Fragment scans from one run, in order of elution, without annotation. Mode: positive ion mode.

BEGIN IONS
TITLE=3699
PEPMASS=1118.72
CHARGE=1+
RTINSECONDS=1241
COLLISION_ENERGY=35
647.68 100
763.66 59
1034.66 81
1086.43 26
END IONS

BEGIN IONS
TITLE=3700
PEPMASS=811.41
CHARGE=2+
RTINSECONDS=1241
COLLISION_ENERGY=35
308.25 3
665.80 7
666.57 5
680.06 46
680.96 10
722.68 14
723.64 3
727.94 3
728.65 3
736.57 100
737.46 21
787.84 10
788.61 11
793.18 7
794.03 4
801.65 5
994.41 4
995.53 2
1065.48 7
1066.50 3
1164.54 16
1165.57 9
1166.65 3
1221.56 7
1222.56 5
END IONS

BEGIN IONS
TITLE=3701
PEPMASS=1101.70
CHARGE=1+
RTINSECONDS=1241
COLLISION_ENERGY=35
339.23 3
372.19 2
391.31 3
485.26 20
486.26 7
504.32 4
514.33 3
536.08 2
598.39 2
607.36 9
632.19 2
637.39 2
647.23 28
665.21 100
745.11 3
891.39 7
892.45 4
970.41 5
988.36 4
1043.41 16
1073.40 3
1083.61 23
END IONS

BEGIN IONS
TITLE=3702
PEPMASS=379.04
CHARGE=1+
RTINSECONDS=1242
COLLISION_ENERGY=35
309.99 31
310.99 100
END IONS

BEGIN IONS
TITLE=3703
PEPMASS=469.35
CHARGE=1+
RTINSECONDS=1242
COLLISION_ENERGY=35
198.11 9
234.20 11
269.00 8
285.57 9
287.77 16
293.71 9
308.04 25
320.46 25
325.21 12
339.01 5
351.32 4
352.29 31
377.29 6
381.39 5
383.21 15
386.01 18
393.42 11
405.19 4
408.98 15
413.20 32
422.95 25
424.51 12
425.21 6
432.70 10
433.83 6
437.86 20
451.17 100
452.29 11
END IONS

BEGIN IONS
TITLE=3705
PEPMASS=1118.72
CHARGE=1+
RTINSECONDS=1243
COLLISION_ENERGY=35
570.21 11
667.17 100
1102.34 21
END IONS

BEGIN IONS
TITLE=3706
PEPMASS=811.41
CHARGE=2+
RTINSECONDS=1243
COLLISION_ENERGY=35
308.27 2
456.32 2
538.39 2
666.14 14
667.00 2
679.84 27
680.53 34
722.65 11
723.45 3
727.68 5
728.46 3
736.58 100
737.47 19
788.09 20
789.03 4
792.89 3
793.67 8
801.83 7
994.42 4
1065.52 7
1066.54 4
1164.60 15
1165.57 10
1166.51 3
1221.59 8
1222.60 5
END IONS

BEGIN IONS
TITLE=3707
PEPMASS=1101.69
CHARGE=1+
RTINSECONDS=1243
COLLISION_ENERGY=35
339.17 7
357.35 3
372.20 3
391.20 3
485.25 12
486.15 5
504.19 3
514.40 3
536.35 2
598.29 3
607.27 10
619.26 3
632.31 4
647.27 29
665.21 100
730.20 2
745.49 3
834.36 2
859.25 2
873.49 2
891.32 7
892.32 6
970.52 5
988.49 5
1043.34 17
1073.60 3
1083.57 27
END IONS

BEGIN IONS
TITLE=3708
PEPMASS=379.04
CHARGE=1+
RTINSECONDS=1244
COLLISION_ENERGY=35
309.96 29
310.96 100
END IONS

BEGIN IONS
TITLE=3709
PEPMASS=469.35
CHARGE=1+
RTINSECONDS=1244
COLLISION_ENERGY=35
177.04 66
221.40 68
243.11 41
265.07 11
302.05 39
306.18 55
307.99 12
309.36 11
333.06 36
338.26 47
339.08 15
340.35 15
342.56 27
353.00 15
353.85 36
355.14 24
357.36 11
358.24 49
392.36 23
413.25 12
422.90 37
431.04 15
433.07 12
441.92 23
451.33 55
452.05 61
455.16 34
458.49 100
END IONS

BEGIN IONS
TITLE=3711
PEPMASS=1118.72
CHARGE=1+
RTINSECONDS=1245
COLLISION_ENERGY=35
722.57 100
931.33 84
972.30 80
1100.52 57
END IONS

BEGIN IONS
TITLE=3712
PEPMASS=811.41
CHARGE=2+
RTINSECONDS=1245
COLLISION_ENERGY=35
308.21 3
666.16 14
666.95 2
671.83 2
679.95 28
680.59 34
681.57 3
722.66 11
723.46 5
727.75 4
728.40 3
736.66 100
737.47 24
787.79 3
788.51 18
789.70 2
792.73 2
793.67 9
802.04 5
994.44 3
995.46 2
1065.44 6
1066.46 7
1164.56 11
1165.59 18
1166.62 4
1221.62 5
1222.58 8
END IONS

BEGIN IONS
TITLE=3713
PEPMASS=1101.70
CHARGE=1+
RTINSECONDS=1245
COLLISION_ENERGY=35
339.19 4
372.19 3
391.30 4
485.35 20
486.30 6
504.32 3
514.32 3
536.27 3
598.19 3
607.28 10
632.21 5
647.24 32
665.36 100
745.27 3
859.37 2
891.41 6
892.37 6
970.47 6
988.50 4
1043.37 19
1073.52 3
1083.60 30
END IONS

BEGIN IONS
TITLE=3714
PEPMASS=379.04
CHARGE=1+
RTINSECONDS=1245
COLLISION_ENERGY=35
309.98 30
310.95 100
END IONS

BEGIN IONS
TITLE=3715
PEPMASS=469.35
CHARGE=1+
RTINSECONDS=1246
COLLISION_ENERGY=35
184.43 11
217.39 8
256.14 15
260.27 10
305.31 43
307.28 8
331.83 10
332.45 35
333.23 20
338.35 29
347.89 19
352.46 18
376.83 100
379.11 37
405.97 14
413.15 47
416.29 38
423.08 52
425.19 23
428.83 5
433.49 22
451.09 71
451.97 74
END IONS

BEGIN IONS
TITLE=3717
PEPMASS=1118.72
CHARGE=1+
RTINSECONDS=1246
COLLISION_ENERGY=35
665.47 100
976.64 74
1075.85 97
1090.99 73
END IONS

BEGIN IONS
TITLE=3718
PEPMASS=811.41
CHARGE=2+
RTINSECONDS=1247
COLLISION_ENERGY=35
308.22 3
666.08 12
666.89 3
679.77 21
680.44 37
681.50 2
722.33 4
722.99 8
727.79 3
728.67 2
736.64 100
737.46 22
787.81 7
788.48 19
793.59 10
801.80 4
994.47 3
995.47 3
1065.47 6
1066.53 5
1164.54 13
1165.61 14
1166.58 4
1221.56 5
1222.70 5
1223.68 2
END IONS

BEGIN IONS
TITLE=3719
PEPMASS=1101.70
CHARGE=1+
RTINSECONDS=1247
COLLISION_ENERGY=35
339.28 5
357.17 2
391.22 4
485.24 17
486.27 8
504.30 6
514.36 5
607.31 9
632.31 3
637.40 2
647.32 31
665.24 100
745.36 6
834.40 3
891.33 6
892.38 8
970.54 6
988.40 4
1043.46 20
1073.56 3
1083.64 30
END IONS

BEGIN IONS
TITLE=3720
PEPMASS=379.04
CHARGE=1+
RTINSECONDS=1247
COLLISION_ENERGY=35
310.04 38
310.96 100
END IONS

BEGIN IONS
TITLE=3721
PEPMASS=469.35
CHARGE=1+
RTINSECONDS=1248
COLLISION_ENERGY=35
216.27 6
218.04 4
255.18 3
283.04 6
289.92 11
320.34 3
350.97 8
360.72 5
367.09 4
376.78 6
391.65 4
405.92 3
410.83 3
411.72 4
412.49 15
413.12 13
418.96 2
420.90 10
424.28 13
433.16 3
434.14 5
437.76 7
449.45 5
451.10 100
452.07 6
453.38 19
458.97 6
END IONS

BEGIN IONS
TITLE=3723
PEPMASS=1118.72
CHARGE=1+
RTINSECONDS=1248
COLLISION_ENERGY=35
466.28 55
747.61 26
751.10 12
846.64 53
1047.45 44
1073.71 47
1101.07 100
END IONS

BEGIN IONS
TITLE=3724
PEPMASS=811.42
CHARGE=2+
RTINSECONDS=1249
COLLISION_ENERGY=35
308.27 4
439.07 3
666.25 16
667.04 4
671.83 2
680.22 51
680.98 15
681.98 2
722.74 11
723.49 7
728.19 6
736.68 100
737.39 35
787.82 4
788.54 31
789.42 3
793.40 7
794.02 7
994.47 3
995.42 5
1065.48 6
1066.52 5
1164.53 11
1165.51 17
1166.51 6
1221.45 3
1222.60 9
1223.64 2
END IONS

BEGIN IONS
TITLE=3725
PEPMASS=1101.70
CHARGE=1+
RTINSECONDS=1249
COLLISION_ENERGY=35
339.27 6
372.27 2
485.41 17
486.34 5
504.37 5
514.34 2
536.28 3
607.35 14
632.30 4
647.31 26
665.23 100
745.43 4
891.50 6
892.48 7
970.53 4
988.36 3
1043.57 16
1073.56 4
1083.63 29
END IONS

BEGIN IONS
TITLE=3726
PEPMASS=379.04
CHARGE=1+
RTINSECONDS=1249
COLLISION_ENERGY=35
310.07 43
310.99 100
END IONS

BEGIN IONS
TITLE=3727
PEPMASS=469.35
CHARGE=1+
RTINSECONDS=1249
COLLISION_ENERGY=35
184.17 10
231.85 11
261.47 8
267.09 9
272.21 9
283.53 7
304.27 15
320.04 8
320.84 7
336.97 13
343.37 8
346.91 8
348.40 33
351.05 14
368.76 13
375.34 9
408.98 9
413.44 8
414.41 13
422.93 100
427.45 10
433.26 28
438.25 7
441.29 21
449.14 11
450.95 47
451.62 17
452.54 11
END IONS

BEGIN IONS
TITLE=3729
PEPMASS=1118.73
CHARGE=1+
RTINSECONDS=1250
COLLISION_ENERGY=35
502.33 61
616.57 100
634.36 85
769.15 37
861.63 27
906.34 12
END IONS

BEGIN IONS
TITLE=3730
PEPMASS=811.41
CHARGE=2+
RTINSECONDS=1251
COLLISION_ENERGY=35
308.21 2
538.27 2
666.13 10
667.03 2
671.40 2
679.82 22
680.54 30
681.84 2
722.62 11
723.50 3
727.76 5
736.67 100
737.53 17
788.18 20
789.10 4
793.24 5
793.88 4
801.71 6
994.43 3
1065.51 6
1066.51 4
1164.53 13
1165.62 11
1166.53 3
1221.57 6
1222.58 6
END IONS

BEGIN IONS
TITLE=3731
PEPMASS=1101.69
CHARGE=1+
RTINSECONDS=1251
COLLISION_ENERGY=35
339.23 6
357.28 2
372.31 2
485.30 18
486.34 7
504.21 3
598.30 4
607.38 8
619.30 3
632.29 3
637.54 3
647.20 32
665.27 100
745.21 3
778.42 2
873.87 2
891.35 5
892.41 6
970.39 5
988.38 4
1043.41 14
1073.58 4
1083.58 32
END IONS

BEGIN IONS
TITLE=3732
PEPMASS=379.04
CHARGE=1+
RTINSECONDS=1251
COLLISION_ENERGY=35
309.99 31
310.97 100
END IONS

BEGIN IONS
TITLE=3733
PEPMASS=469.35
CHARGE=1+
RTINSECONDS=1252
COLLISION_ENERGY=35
184.18 37
205.16 26
235.32 15
266.34 14
304.39 63
308.15 17
314.67 18
321.49 33
335.22 19
340.73 17
348.04 19
360.09 23
362.14 40
364.40 43
377.04 42
380.72 78
392.30 18
396.50 20
409.08 31
413.12 56
414.14 23
423.25 54
427.77 67
441.04 100
451.24 72
452.51 25
454.32 39
455.19 36
END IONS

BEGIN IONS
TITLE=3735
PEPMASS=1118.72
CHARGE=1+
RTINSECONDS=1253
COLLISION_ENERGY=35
1100.70 100
END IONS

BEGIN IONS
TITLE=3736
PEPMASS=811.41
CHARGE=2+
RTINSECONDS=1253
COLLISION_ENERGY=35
308.15 2
456.16 2
666.18 12
667.00 4
679.84 23
680.54 41
722.64 11
723.48 3
727.71 4
728.54 3
736.65 100
737.45 21
788.23 18
789.16 5
793.64 9
801.73 7
994.47 4
995.40 3
1065.49 7
1066.57 5
1164.51 13
1165.51 14
1166.54 4
1221.52 5
1222.56 6
END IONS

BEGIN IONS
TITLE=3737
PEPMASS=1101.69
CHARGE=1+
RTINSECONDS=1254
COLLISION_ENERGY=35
339.36 3
372.18 2
391.30 3
485.32 18
486.34 6
504.32 5
514.28 3
536.18 3
598.34 3
607.36 10
619.47 3
647.30 32
665.26 100
745.40 3
859.42 2
873.32 2
891.38 4
892.43 6
970.54 9
988.39 5
1043.35 15
1073.56 4
1083.63 32
END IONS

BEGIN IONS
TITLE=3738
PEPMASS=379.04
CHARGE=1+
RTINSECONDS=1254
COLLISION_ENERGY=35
310.11 41
311.12 100
END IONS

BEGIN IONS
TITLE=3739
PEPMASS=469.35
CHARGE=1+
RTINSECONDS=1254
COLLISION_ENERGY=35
272.16 54
277.48 11
283.23 16
290.21 14
294.23 12
303.03 23
304.30 48
322.21 13
330.22 36
351.27 36
353.09 51
354.79 35
370.87 25
388.21 52
393.21 27
407.08 10
409.17 24
413.29 10
422.68 76
423.59 82
427.39 100
433.79 10
445.27 10
450.90 100
451.63 12
452.47 15
453.24 28
454.98 9
END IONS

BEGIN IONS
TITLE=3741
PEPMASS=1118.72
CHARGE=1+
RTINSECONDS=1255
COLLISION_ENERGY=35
682.33 74
736.78 57
923.50 100
1074.50 24
1075.66 52
END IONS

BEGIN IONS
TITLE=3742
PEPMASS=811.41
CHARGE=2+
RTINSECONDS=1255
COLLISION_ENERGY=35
308.28 2
456.10 3
665.76 4
666.58 11
680.18 41
680.94 14
722.97 16
727.93 4
736.34 18
736.98 100
738.07 4
788.46 23
793.59 7
802.53 2
995.41 2
1065.56 4
1066.60 4
1164.49 8
1165.53 16
1166.61 4
1221.48 3
1222.66 8
END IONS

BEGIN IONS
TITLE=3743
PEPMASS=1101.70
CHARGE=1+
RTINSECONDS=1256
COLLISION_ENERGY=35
339.27 4
372.27 2
485.27 16
486.35 6
504.37 4
598.32 4
607.34 10
632.17 3
637.36 2
647.30 31
665.30 100
834.29 3
891.48 8
892.38 9
970.52 7
988.35 3
1043.38 16
1073.49 3
1083.58 32
END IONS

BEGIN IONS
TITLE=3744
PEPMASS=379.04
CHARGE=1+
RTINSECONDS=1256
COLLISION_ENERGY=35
309.98 31
310.95 100
END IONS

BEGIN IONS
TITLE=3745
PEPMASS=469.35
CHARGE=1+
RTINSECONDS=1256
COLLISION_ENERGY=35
182.23 14
216.17 5
304.14 100
311.10 6
319.53 20
322.22 31
323.29 5
335.19 10
338.93 6
340.16 15
371.30 5
377.17 5
377.97 15
381.85 5
404.93 11
408.91 11
412.30 10
413.38 20
423.09 33
424.81 18
426.35 9
432.88 12
433.73 13
438.87 11
444.65 14
451.17 38
452.05 5
454.32 5
END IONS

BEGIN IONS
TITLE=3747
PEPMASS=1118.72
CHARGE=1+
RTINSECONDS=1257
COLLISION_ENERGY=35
648.33 50
667.47 94
891.06 100
END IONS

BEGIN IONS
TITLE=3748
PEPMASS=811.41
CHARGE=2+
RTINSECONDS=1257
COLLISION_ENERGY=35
308.27 2
456.26 3
665.79 6
666.54 10
680.13 50
680.92 7
722.40 5
723.11 10
727.70 5
736.66 100
737.51 16
787.78 6
788.58 15
793.28 7
794.08 5
801.79 5
994.32 3
995.48 2
1065.44 7
1066.55 5
1164.60 13
1165.62 9
1166.56 3
1221.65 6
1222.69 7
END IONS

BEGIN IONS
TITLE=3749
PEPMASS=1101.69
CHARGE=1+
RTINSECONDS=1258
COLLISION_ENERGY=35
339.26 3
357.24 2
391.27 3
485.23 18
486.21 6
504.24 6
514.25 3
536.27 2
598.37 4
607.33 10
632.35 2
637.44 3
647.38 37
665.22 100
745.21 2
834.31 2
873.62 2
891.43 6
892.48 6
970.48 4
988.50 4
1043.43 17
1083.69 30
END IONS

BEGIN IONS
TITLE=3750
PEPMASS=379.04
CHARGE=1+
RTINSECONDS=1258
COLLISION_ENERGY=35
309.97 34
310.97 100
END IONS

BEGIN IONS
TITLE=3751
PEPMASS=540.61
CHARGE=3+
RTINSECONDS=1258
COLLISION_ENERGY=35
280.69 56
331.21 6
379.29 15
380.25 20
381.87 9
395.12 6
397.19 8
409.30 14
416.22 16
433.18 15
441.20 50
454.98 21
461.54 30
476.96 15
509.48 15
512.38 22
513.35 19
522.75 49
525.41 54
736.61 100
738.26 6
744.84 78
757.57 40
872.60 23
END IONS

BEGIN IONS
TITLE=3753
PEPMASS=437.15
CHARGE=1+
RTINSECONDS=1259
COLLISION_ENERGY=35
308.08 100
END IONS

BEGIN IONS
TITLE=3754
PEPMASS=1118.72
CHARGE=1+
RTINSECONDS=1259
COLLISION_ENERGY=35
458.46 84
534.17 100
639.97 39
868.63 91
956.46 30
END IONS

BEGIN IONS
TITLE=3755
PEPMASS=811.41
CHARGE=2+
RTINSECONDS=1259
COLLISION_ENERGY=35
308.25 3
538.34 2
665.75 6
666.52 10
680.15 55
680.99 11
722.71 12
723.54 3
727.71 3
728.47 4
736.64 100
737.53 29
788.18 19
788.98 9
793.57 9
794.55 2
802.12 5
994.46 3
995.57 3
1065.50 6
1066.53 7
1164.56 12
1165.57 18
1166.68 4
1221.66 5
1222.56 7
1223.67 3
END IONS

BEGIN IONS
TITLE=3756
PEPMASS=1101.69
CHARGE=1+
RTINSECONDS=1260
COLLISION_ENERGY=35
339.29 5
357.12 2
391.21 2
485.23 20
486.22 7
504.22 4
514.28 3
536.29 2
607.34 8
647.28 27
665.28 100
745.39 2
834.37 2
891.37 6
892.35 6
970.63 4
988.46 4
1043.49 16
1073.50 3
1083.56 28
END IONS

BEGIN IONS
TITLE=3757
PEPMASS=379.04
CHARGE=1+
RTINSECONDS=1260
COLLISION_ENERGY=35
309.97 33
310.94 100
END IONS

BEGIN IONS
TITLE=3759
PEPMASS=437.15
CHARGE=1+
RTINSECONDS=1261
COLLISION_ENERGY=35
308.10 100
END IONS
